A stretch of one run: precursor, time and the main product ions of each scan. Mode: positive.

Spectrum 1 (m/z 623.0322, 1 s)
<peaks>
289.945, 7
331.952, 11
351.963, 12
393.972, 24
413.974, 16
415.973, 15
455.988, 20
457.989, 6
475.991, 23
477.989, 38
540.005, 100
541.009, 13
558.015, 34
623.032, 98
</peaks>

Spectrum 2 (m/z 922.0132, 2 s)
<peaks>
278.962, 5
300.909, 7
301.104, 4
790.007, 5
922.015, 100
</peaks>

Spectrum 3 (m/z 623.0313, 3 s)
<peaks>
289.941, 7
331.953, 13
351.957, 8
393.968, 20
413.976, 13
415.975, 17
455.985, 20
475.994, 22
477.990, 42
478.983, 7
540.006, 100
541.008, 11
558.016, 34
623.031, 96
</peaks>

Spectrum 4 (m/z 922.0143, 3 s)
<peaks>
475.992, 4
540.841, 4
678.961, 4
922.014, 100
</peaks>

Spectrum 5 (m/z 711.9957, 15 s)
<peaks>
106.954, 11
158.966, 16
169.987, 22
174.940, 11
226.951, 100
232.896, 12
237.969, 22
242.924, 57
280.092, 11
305.961, 54
362.922, 19
378.887, 12
430.914, 22
446.885, 8
</peaks>

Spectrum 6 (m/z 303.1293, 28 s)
<peaks>
102.060, 7
127.058, 7
137.033, 9
139.049, 18
154.061, 34
165.032, 100
166.030, 10
178.061, 16
183.042, 65
184.039, 14
194.037, 10
200.073, 16
221.232, 7
224.068, 17
</peaks>

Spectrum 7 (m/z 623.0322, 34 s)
<peaks>
289.941, 11
331.948, 13
351.958, 9
393.969, 25
413.974, 16
415.973, 16
455.983, 21
457.976, 8
475.995, 26
477.991, 45
540.006, 98
541.012, 12
558.021, 41
623.031, 100
</peaks>

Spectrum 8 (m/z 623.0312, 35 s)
<peaks>
269.937, 7
331.954, 14
351.956, 14
393.971, 24
413.975, 16
415.974, 17
455.987, 21
457.986, 7
475.993, 29
477.986, 43
540.005, 95
541.009, 13
558.015, 35
623.032, 100
</peaks>

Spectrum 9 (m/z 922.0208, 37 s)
<peaks>
171.991, 8
291.072, 8
645.861, 6
865.966, 6
922.014, 100
</peaks>

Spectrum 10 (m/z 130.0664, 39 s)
<peaks>
103.052, 12
104.057, 5
124.083, 3
128.053, 3
130.067, 100
</peaks>

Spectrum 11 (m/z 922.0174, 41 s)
<peaks>
245.099, 5
366.968, 6
749.155, 6
922.010, 100
</peaks>

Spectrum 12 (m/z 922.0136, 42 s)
<peaks>
135.006, 6
273.009, 5
285.098, 5
367.152, 5
615.193, 5
631.925, 7
922.022, 100
</peaks>

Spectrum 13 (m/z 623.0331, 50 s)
<peaks>
289.942, 8
331.954, 16
351.953, 9
393.968, 22
413.975, 20
415.975, 14
455.989, 22
457.986, 9
475.995, 24
477.990, 41
540.005, 100
541.011, 11
558.015, 35
623.032, 94
</peaks>

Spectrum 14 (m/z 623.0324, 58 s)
<peaks>
289.945, 7
331.953, 16
351.959, 9
393.970, 24
413.977, 17
415.971, 16
455.987, 23
475.993, 25
477.989, 41
539.909, 8
540.007, 100
541.008, 14
558.014, 34
623.032, 90
</peaks>

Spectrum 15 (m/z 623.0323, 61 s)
<peaks>
289.942, 8
331.953, 14
351.959, 11
393.969, 29
413.976, 13
415.967, 14
455.986, 21
457.985, 7
475.993, 21
477.989, 39
540.006, 100
541.008, 12
558.017, 35
623.032, 95
</peaks>

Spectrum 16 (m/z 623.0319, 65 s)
<peaks>
289.942, 10
331.955, 13
351.958, 10
393.970, 24
413.977, 16
415.972, 16
455.986, 26
475.994, 22
477.990, 44
540.006, 100
541.012, 15
558.014, 31
559.023, 8
623.032, 93
</peaks>

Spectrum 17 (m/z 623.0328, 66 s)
<peaks>
289.944, 7
331.951, 12
351.961, 11
393.969, 25
413.978, 19
415.974, 10
455.989, 19
457.982, 7
475.990, 21
477.989, 41
540.007, 100
541.010, 12
558.018, 35
623.033, 88
</peaks>

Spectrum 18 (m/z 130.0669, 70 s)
<peaks>
102.048, 7
102.990, 4
103.055, 10
104.042, 3
128.045, 4
130.067, 100
</peaks>

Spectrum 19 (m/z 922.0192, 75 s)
<peaks>
301.074, 5
301.128, 5
789.972, 4
922.024, 100
</peaks>

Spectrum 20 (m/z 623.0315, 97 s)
<peaks>
289.941, 7
331.955, 11
351.960, 8
393.971, 23
413.975, 15
415.972, 15
455.988, 22
475.995, 24
477.989, 42
478.984, 6
540.006, 100
541.009, 11
558.018, 33
623.034, 84
</peaks>

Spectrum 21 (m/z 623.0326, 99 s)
<peaks>
331.953, 11
351.958, 8
393.969, 20
395.965, 6
413.976, 13
415.971, 14
455.984, 21
457.983, 7
475.992, 20
477.989, 44
540.006, 97
541.010, 11
558.014, 31
623.031, 100
</peaks>

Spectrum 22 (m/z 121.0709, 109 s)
<peaks>
95.062, 28
96.068, 66
97.079, 43
109.074, 100
110.073, 50
</peaks>

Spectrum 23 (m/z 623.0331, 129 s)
<peaks>
289.944, 7
331.956, 12
351.958, 8
393.971, 18
413.975, 18
415.970, 14
455.987, 22
457.979, 8
475.992, 25
477.988, 38
540.006, 94
541.013, 12
558.017, 36
623.033, 100
</peaks>

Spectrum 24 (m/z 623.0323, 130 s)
<peaks>
289.945, 10
331.953, 12
351.962, 11
393.970, 28
413.978, 13
415.973, 16
455.987, 22
457.984, 8
475.992, 21
477.988, 42
540.005, 100
541.008, 11
558.016, 34
623.032, 90
</peaks>

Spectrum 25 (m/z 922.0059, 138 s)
<peaks>
345.197, 4
566.017, 5
621.964, 4
922.016, 100
</peaks>

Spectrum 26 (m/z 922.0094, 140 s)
<peaks>
921.728, 5
921.889, 10
922.015, 100
</peaks>

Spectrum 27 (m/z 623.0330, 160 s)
<peaks>
289.945, 7
331.953, 11
351.956, 8
393.970, 20
413.974, 14
415.975, 17
455.986, 17
457.982, 10
475.994, 19
477.988, 37
540.006, 97
541.008, 12
558.017, 32
623.032, 100
</peaks>

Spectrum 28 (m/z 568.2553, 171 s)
<peaks>
148.007, 100
195.119, 6
334.232, 6
389.207, 11
390.185, 6
391.221, 7
407.228, 7
443.239, 7
445.232, 9
516.144, 7
516.231, 7
532.225, 13
548.231, 6
550.250, 8
</peaks>

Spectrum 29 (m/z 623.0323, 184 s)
<peaks>
289.945, 8
331.954, 14
351.958, 9
393.970, 23
413.976, 16
415.971, 14
455.985, 19
457.983, 7
475.993, 25
477.989, 38
540.006, 100
541.010, 13
558.015, 34
623.032, 92
</peaks>

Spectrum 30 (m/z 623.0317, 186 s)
<peaks>
289.945, 8
331.953, 13
351.958, 8
393.970, 25
413.976, 15
415.972, 13
455.987, 22
457.983, 8
475.993, 25
477.988, 41
540.005, 100
541.010, 13
558.016, 34
623.030, 97
</peaks>

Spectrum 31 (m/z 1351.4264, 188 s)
<peaks>
462.267, 100
463.271, 31
464.266, 9
480.277, 49
481.280, 16
498.287, 76
499.290, 22
560.234, 7
578.243, 36
579.247, 11
995.571, 11
996.579, 7
1075.530, 17
1076.536, 9
</peaks>

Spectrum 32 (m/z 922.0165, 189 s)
<peaks>
208.061, 2
241.127, 3
337.252, 4
462.269, 18
463.235, 3
463.272, 5
480.260, 3
480.277, 4
482.273, 2
498.271, 3
677.986, 2
789.925, 2
789.988, 5
922.012, 100
</peaks>

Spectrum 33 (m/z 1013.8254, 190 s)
<peaks>
337.250, 6
462.266, 100
463.268, 31
464.266, 10
480.275, 31
481.280, 12
498.288, 42
499.292, 12
500.289, 4
560.235, 9
561.234, 4
578.245, 27
579.252, 7
995.579, 4
</peaks>

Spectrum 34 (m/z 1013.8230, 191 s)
<peaks>
337.254, 9
462.265, 100
463.270, 30
464.265, 10
480.276, 33
481.281, 10
482.278, 4
498.288, 41
499.291, 12
500.283, 4
560.235, 10
578.243, 26
579.247, 7
995.561, 4
</peaks>

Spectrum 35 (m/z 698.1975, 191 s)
<peaks>
148.005, 97
337.257, 9
359.235, 15
395.258, 36
396.251, 9
462.266, 8
484.247, 100
485.252, 33
502.258, 98
503.260, 28
504.264, 11
520.268, 86
521.272, 24
522.270, 10
</peaks>

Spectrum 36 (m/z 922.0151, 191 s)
<peaks>
170.082, 2
227.119, 2
241.128, 14
242.131, 3
243.136, 1
337.254, 3
462.263, 16
463.270, 3
480.274, 5
498.279, 3
502.246, 2
520.265, 2
789.972, 4
922.016, 100
</peaks>

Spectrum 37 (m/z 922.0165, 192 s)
<peaks>
224.107, 4
227.116, 1
241.129, 12
242.126, 5
243.136, 2
255.145, 2
337.253, 3
462.264, 9
463.280, 2
464.282, 2
480.288, 3
498.289, 2
789.988, 4
922.018, 100
</peaks>

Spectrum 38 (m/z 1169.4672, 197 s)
<peaks>
155.081, 15
333.216, 40
458.241, 76
459.237, 23
462.266, 100
463.280, 42
476.239, 44
477.241, 19
478.240, 16
480.281, 51
494.246, 20
494.278, 17
498.275, 36
499.294, 17
</peaks>

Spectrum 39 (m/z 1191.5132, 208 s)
<peaks>
337.251, 8
462.267, 100
463.187, 3
463.269, 35
464.267, 8
478.263, 4
480.277, 65
481.280, 18
482.275, 5
498.288, 43
499.288, 14
500.290, 4
578.248, 11
596.258, 4
</peaks>

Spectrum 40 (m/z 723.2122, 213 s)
<peaks>
161.134, 6
390.158, 6
464.286, 9
486.250, 100
487.255, 54
488.249, 32
489.255, 8
504.265, 17
505.263, 10
522.277, 19
523.274, 12
524.268, 7
584.186, 8
584.225, 14
</peaks>

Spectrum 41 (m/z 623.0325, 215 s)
<peaks>
289.943, 7
331.952, 13
351.959, 9
393.969, 24
413.976, 15
415.974, 15
455.986, 21
457.987, 7
475.994, 25
477.989, 44
540.006, 100
541.010, 11
558.019, 32
623.031, 94
</peaks>

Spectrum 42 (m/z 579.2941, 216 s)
<peaks>
462.267, 15
484.238, 46
500.228, 14
502.239, 38
503.254, 17
518.243, 20
520.257, 100
521.257, 37
522.256, 21
536.245, 25
538.264, 54
539.270, 21
556.275, 32
557.289, 16
</peaks>

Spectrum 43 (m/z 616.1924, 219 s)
<peaks>
482.217, 6
484.236, 11
485.250, 5
500.214, 24
501.225, 9
502.237, 9
518.224, 100
519.227, 26
520.239, 16
532.208, 7
534.211, 6
536.232, 53
537.237, 17
538.242, 10
</peaks>

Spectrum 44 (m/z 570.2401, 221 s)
<peaks>
161.131, 5
209.134, 7
245.154, 10
337.247, 7
355.261, 100
356.262, 27
373.269, 9
516.209, 6
534.219, 9
550.216, 5
552.232, 15
553.224, 6
568.226, 22
570.238, 66
</peaks>

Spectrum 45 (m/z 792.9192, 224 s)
<peaks>
337.252, 19
338.256, 6
462.265, 100
463.269, 30
464.267, 9
480.276, 31
481.279, 10
498.286, 17
499.289, 5
500.214, 12
501.216, 4
516.295, 4
518.224, 4
554.246, 6
</peaks>

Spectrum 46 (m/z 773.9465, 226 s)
<peaks>
319.241, 3
337.251, 15
338.255, 4
462.266, 100
463.269, 29
464.266, 8
480.276, 43
481.279, 12
482.278, 4
498.286, 28
499.290, 8
500.289, 3
516.298, 11
517.303, 3
</peaks>

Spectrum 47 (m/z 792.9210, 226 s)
<peaks>
337.252, 22
338.257, 6
462.266, 100
463.272, 29
464.264, 9
480.276, 26
481.278, 10
498.285, 15
499.293, 3
500.214, 11
501.212, 4
518.224, 5
554.233, 4
554.257, 5
</peaks>

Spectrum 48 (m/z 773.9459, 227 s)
<peaks>
319.241, 3
337.252, 15
338.256, 4
462.266, 100
463.269, 29
464.267, 9
480.276, 41
481.280, 12
482.277, 4
498.287, 26
499.290, 8
500.288, 2
516.297, 10
517.301, 3
</peaks>

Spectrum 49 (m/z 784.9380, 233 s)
<peaks>
337.250, 23
462.266, 100
463.269, 33
464.264, 10
480.275, 38
481.277, 12
498.285, 27
499.294, 8
502.258, 10
516.299, 8
520.267, 20
538.278, 98
539.285, 32
540.279, 11
</peaks>

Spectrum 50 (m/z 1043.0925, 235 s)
<peaks>
462.266, 100
463.271, 31
480.276, 85
481.279, 21
498.289, 92
499.294, 27
516.299, 54
517.302, 17
538.280, 99
539.284, 34
540.278, 10
1031.597, 53
1032.598, 30
1033.596, 15
</peaks>

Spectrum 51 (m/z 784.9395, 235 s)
<peaks>
337.252, 16
462.264, 100
463.271, 31
464.269, 9
480.278, 37
481.282, 11
498.284, 22
499.290, 7
502.258, 10
516.296, 7
520.270, 21
538.280, 99
539.283, 25
540.283, 10
</peaks>

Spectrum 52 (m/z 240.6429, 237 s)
<peaks>
108.016, 24
126.023, 100
143.085, 15
145.105, 19
157.102, 10
159.120, 14
171.119, 14
173.133, 11
199.150, 19
211.150, 16
213.166, 15
225.163, 10
227.183, 12
237.164, 10
</peaks>

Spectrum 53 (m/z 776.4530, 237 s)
<peaks>
319.241, 3
337.251, 16
338.254, 4
462.266, 100
463.269, 31
464.268, 9
480.276, 42
481.279, 13
482.278, 4
498.287, 26
499.290, 9
500.290, 3
516.297, 10
517.301, 3
</peaks>

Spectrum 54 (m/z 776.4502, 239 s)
<peaks>
319.241, 3
337.251, 15
338.255, 5
462.266, 100
463.269, 31
464.267, 9
480.276, 41
481.279, 13
482.277, 4
498.286, 26
499.290, 9
500.289, 3
516.297, 9
517.300, 3
</peaks>

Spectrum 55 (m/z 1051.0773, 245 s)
<peaks>
462.268, 100
463.269, 33
480.274, 75
481.281, 23
498.286, 88
499.291, 27
516.298, 46
517.304, 16
538.282, 96
539.282, 23
1031.596, 22
1032.602, 28
1033.525, 13
1033.585, 13
</peaks>

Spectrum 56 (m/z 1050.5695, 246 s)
<peaks>
337.256, 11
462.268, 100
463.271, 30
464.270, 14
480.275, 76
481.285, 30
498.290, 95
499.288, 22
516.299, 57
538.280, 91
539.278, 18
1031.599, 35
1032.588, 22
1033.549, 13
</peaks>

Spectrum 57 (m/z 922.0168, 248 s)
<peaks>
227.150, 2
296.118, 2
301.103, 3
319.236, 3
337.178, 2
337.249, 5
338.257, 2
462.206, 4
462.261, 20
463.274, 5
464.278, 3
480.167, 2
480.260, 9
922.014, 100
</peaks>

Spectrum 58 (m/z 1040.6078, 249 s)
<peaks>
462.266, 64
463.268, 20
464.268, 9
480.275, 55
481.283, 18
498.287, 60
499.292, 20
516.297, 40
517.303, 11
538.281, 100
539.284, 31
1031.595, 44
1032.596, 27
1033.597, 13
</peaks>

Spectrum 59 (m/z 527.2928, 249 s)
<peaks>
126.022, 15
148.008, 43
227.142, 16
319.240, 26
337.252, 45
338.255, 19
395.253, 26
413.266, 21
462.268, 100
463.268, 33
484.247, 37
485.259, 13
502.258, 42
520.265, 34
</peaks>

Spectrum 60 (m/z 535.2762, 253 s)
<peaks>
148.006, 27
319.241, 14
337.252, 37
338.258, 11
395.255, 14
413.265, 19
462.267, 100
463.269, 30
464.262, 11
480.280, 12
484.252, 28
500.217, 15
502.260, 26
520.270, 17
</peaks>

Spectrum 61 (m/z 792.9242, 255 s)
<peaks>
337.247, 16
462.264, 100
463.268, 27
464.268, 9
480.279, 35
481.284, 12
498.284, 13
500.219, 11
516.300, 6
520.274, 9
538.279, 33
539.281, 8
554.249, 6
560.266, 8
</peaks>

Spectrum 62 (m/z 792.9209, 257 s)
<peaks>
337.255, 21
462.266, 100
463.269, 29
464.265, 9
480.278, 32
481.282, 11
498.285, 13
500.212, 10
518.220, 5
520.268, 9
538.279, 35
539.287, 8
554.245, 8
560.264, 9
</peaks>

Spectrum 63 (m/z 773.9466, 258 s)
<peaks>
319.241, 3
337.252, 16
338.255, 4
462.266, 100
463.270, 29
464.268, 9
480.276, 41
481.280, 12
482.279, 4
498.287, 25
499.290, 8
500.290, 3
516.299, 9
517.299, 3
</peaks>

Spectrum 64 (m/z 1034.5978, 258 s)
<peaks>
337.251, 13
338.255, 4
462.266, 100
463.270, 33
464.268, 10
480.277, 48
481.280, 16
482.278, 5
498.287, 31
499.290, 10
516.298, 12
517.300, 4
1031.595, 6
1032.599, 4
</peaks>

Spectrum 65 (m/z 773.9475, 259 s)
<peaks>
319.241, 3
337.252, 15
338.256, 5
462.266, 100
463.270, 27
464.268, 9
480.276, 40
481.279, 11
482.277, 4
498.288, 26
499.291, 8
500.288, 2
516.300, 9
517.304, 3
</peaks>

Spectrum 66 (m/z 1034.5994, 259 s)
<peaks>
337.251, 13
338.254, 4
462.266, 100
463.270, 32
464.267, 9
480.276, 48
481.279, 16
482.278, 5
498.287, 30
499.292, 9
500.289, 3
516.296, 11
517.302, 4
1031.595, 4
</peaks>

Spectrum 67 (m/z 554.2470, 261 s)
<peaks>
148.003, 2
395.261, 1
485.233, 1
500.161, 1
500.212, 4
502.269, 1
516.186, 1
518.165, 1
518.229, 4
519.232, 1
536.232, 10
537.189, 1
537.240, 4
554.246, 100
</peaks>

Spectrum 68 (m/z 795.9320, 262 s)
<peaks>
337.248, 15
462.267, 100
463.267, 27
480.272, 30
481.276, 12
498.285, 17
500.215, 13
502.272, 12
520.266, 17
538.279, 83
539.285, 31
540.275, 10
554.238, 11
560.274, 18
</peaks>

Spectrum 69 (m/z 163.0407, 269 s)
<peaks>
95.056, 3
105.036, 29
106.042, 6
119.059, 3
120.023, 5
128.070, 4
133.028, 49
134.034, 15
135.047, 100
136.042, 6
136.063, 4
138.035, 14
163.041, 85
</peaks>

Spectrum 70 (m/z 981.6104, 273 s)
<peaks>
337.251, 23
412.284, 71
413.286, 26
430.294, 46
431.298, 15
448.306, 14
462.267, 62
463.269, 17
466.314, 16
480.276, 22
481.279, 8
498.286, 11
502.314, 100
503.317, 29
</peaks>

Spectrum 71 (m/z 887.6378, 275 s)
<peaks>
337.251, 14
338.255, 4
354.277, 5
412.284, 6
426.299, 100
427.303, 30
428.304, 5
430.292, 4
444.310, 50
445.315, 15
462.320, 30
463.325, 9
480.331, 44
481.333, 14
</peaks>

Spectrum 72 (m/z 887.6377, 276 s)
<peaks>
337.254, 26
412.290, 8
426.232, 9
426.299, 100
427.302, 35
430.294, 19
444.311, 51
445.309, 11
448.307, 10
462.275, 8
462.322, 25
466.315, 9
480.332, 47
481.335, 14
</peaks>

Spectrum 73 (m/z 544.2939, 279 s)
<peaks>
126.025, 38
185.131, 14
199.147, 28
208.062, 25
209.135, 33
211.148, 18
213.158, 23
227.144, 43
319.243, 32
320.243, 13
337.252, 76
462.266, 100
463.266, 23
464.278, 15
</peaks>

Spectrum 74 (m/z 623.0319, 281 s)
<peaks>
289.941, 7
331.953, 12
351.963, 11
393.971, 23
413.975, 13
415.972, 13
455.985, 21
457.984, 6
475.993, 23
477.989, 42
540.006, 100
541.010, 14
558.016, 34
623.032, 100
</peaks>

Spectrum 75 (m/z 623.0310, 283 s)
<peaks>
289.943, 7
331.952, 12
351.958, 9
393.970, 27
413.976, 15
415.973, 13
455.985, 18
457.980, 7
475.992, 27
477.988, 46
540.006, 100
541.007, 13
558.017, 34
623.033, 98
</peaks>

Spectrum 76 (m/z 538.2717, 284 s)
<peaks>
148.005, 100
150.003, 10
359.228, 7
395.248, 31
396.265, 7
413.268, 33
414.268, 12
484.247, 54
485.252, 9
502.257, 38
503.265, 8
520.250, 22
521.275, 8
536.234, 12
</peaks>

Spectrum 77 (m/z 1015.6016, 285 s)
<peaks>
337.253, 15
462.263, 100
463.268, 34
464.267, 25
480.282, 41
481.277, 16
482.260, 6
498.287, 21
499.251, 6
502.321, 6
516.305, 10
520.274, 6
538.278, 6
539.269, 7
</peaks>

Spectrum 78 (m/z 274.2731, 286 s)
<peaks>
105.077, 4
106.088, 11
121.104, 3
167.149, 3
177.107, 3
193.026, 3
195.131, 4
196.141, 3
230.248, 6
256.219, 4
256.264, 29
257.263, 3
258.264, 3
274.271, 100
</peaks>

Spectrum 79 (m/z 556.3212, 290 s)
<peaks>
159.115, 9
253.194, 8
267.210, 16
279.206, 8
321.256, 12
349.284, 13
377.282, 25
378.285, 8
457.327, 13
475.339, 100
476.343, 45
502.295, 30
503.301, 11
554.247, 34
</peaks>

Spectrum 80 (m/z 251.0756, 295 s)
<peaks>
149.025, 100
150.032, 8
168.007, 6
175.048, 8
177.019, 9
186.007, 7
195.016, 19
202.998, 8
215.017, 8
225.035, 8
227.189, 6
228.971, 6
238.983, 8
243.058, 11
</peaks>

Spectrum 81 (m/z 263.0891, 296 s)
<peaks>
121.012, 8
130.010, 13
149.025, 47
167.989, 15
181.011, 11
186.007, 14
195.013, 100
204.021, 22
207.022, 14
215.025, 18
225.047, 16
241.004, 17
243.055, 50
251.021, 13
</peaks>

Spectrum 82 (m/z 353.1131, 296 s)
<peaks>
149.024, 25
177.002, 6
186.006, 25
195.014, 100
199.152, 6
204.019, 40
209.030, 18
213.163, 8
223.045, 20
240.999, 8
243.055, 6
247.168, 6
269.033, 14
287.043, 8
</peaks>

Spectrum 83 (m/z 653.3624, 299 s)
<peaks>
202.076, 4
245.076, 79
246.077, 5
255.176, 6
313.177, 4
355.258, 10
356.257, 4
429.273, 5
431.169, 7
431.276, 100
431.428, 4
432.283, 25
433.263, 5
554.239, 7
</peaks>

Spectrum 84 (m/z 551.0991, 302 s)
<peaks>
141.067, 7
184.073, 43
243.058, 15
266.066, 7
269.035, 9
287.045, 100
288.046, 7
328.074, 7
331.200, 8
381.319, 7
425.199, 8
518.209, 7
536.243, 13
549.362, 7
</peaks>

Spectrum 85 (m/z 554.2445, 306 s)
<peaks>
104.109, 6
121.105, 7
148.003, 12
184.075, 13
269.030, 7
413.261, 7
457.335, 12
475.350, 11
500.210, 7
518.234, 7
536.223, 13
536.302, 8
537.228, 9
554.246, 100
</peaks>

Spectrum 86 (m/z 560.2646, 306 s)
<peaks>
107.089, 9
126.023, 5
145.100, 5
147.116, 7
148.007, 5
175.120, 4
185.136, 5
215.181, 7
245.043, 5
321.256, 6
365.323, 7
464.273, 5
558.237, 4
560.263, 100
</peaks>

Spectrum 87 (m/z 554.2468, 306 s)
<peaks>
185.132, 6
213.164, 7
253.167, 7
253.194, 7
333.177, 8
394.146, 6
395.253, 6
413.264, 8
457.323, 7
475.341, 7
502.253, 9
520.236, 5
536.241, 16
554.247, 100
</peaks>

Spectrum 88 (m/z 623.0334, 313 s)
<peaks>
289.946, 9
331.951, 12
351.963, 7
393.968, 18
413.979, 17
415.969, 15
455.987, 19
457.985, 7
475.994, 24
477.986, 37
540.006, 100
541.009, 13
558.019, 32
623.032, 95
</peaks>

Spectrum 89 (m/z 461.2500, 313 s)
<peaks>
109.106, 2
126.027, 3
149.025, 13
177.056, 9
178.063, 4
199.149, 2
239.127, 3
239.158, 12
240.178, 4
243.094, 4
244.997, 2
245.078, 100
246.079, 20
255.193, 2
</peaks>

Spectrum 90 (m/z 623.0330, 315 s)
<peaks>
287.943, 7
289.940, 8
331.954, 10
351.959, 9
393.967, 23
413.978, 16
415.975, 13
455.988, 15
475.994, 21
477.990, 38
540.007, 100
541.009, 13
558.021, 32
623.033, 93
</peaks>

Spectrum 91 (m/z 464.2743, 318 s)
<peaks>
105.071, 5
126.023, 9
131.090, 6
145.103, 5
149.026, 16
157.097, 5
162.025, 8
177.053, 7
184.076, 8
187.151, 4
213.167, 4
245.079, 100
246.087, 11
337.250, 4
</peaks>

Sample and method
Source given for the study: animalia
MS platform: maXis
Preparation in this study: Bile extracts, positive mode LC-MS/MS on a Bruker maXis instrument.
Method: positive mode LC-MS/MS, maXis
Material: bile
Project: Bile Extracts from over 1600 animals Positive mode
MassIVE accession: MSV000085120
